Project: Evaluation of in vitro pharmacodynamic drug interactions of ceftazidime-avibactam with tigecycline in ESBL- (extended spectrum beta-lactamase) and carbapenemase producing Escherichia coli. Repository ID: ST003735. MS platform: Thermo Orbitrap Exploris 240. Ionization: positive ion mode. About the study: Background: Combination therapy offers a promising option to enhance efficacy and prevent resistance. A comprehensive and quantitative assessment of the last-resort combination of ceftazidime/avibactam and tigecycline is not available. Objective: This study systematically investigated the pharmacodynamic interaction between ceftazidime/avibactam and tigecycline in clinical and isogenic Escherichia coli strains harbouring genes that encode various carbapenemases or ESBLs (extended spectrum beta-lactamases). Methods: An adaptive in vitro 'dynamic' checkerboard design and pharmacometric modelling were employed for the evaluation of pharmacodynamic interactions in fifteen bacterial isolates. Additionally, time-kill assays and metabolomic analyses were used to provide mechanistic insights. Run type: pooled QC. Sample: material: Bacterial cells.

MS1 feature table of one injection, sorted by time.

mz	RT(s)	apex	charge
275.2073	400	3.2e6	1
553.3334	400	2.3e6	1
338.1682	400	1.7e6	1
156.0765	400	1.4e6	-
313.1325	400	1.4e6	-
245.1493	400	1.3e6	-
173.1282	400	1.1e6	-
73.0776	400	9.7e5	-
380.1786	400	9.1e5	-
245.1241	400	8.8e5	-
405.2238	400	8.4e5	-
396.1526	400	6.8e5	-
251.1135	400	6.6e5	-
228.4184	400	6.1e5	-
643.3644	400	6.0e5	-
123.1028	401	4.8e6	-
76.0940	401	3.0e6	-
429.2701	401	1.6e6	-
383.2398	401	1.4e6	-
475.2214	401	1.3e6	-
600.3340	401	1.0e6	1
401.1238	401	8.8e5	-
399.1871	401	6.2e5	-
118.0834	402	2.4e6	-
116.0871	402	1.0e6	-
683.3708	402	9.4e5	-
516.1869	402	6.5e5	-
344.1447	403	5.9e6	1
178.0860	403	1.7e6	-
181.0969	403	1.6e6	-
366.1267	403	1.2e6	-
312.1662	403	1.0e6	-
459.2079	404	2.7e6	1
305.1128	404	1.3e6	-
514.1347	404	7.4e5	-
144.1017	404	7.3e5	-
483.1689	404	6.4e5	-
484.2869	405	3.1e6	1
116.0530	405	2.4e6	-
198.1235	406	5.2e6	1
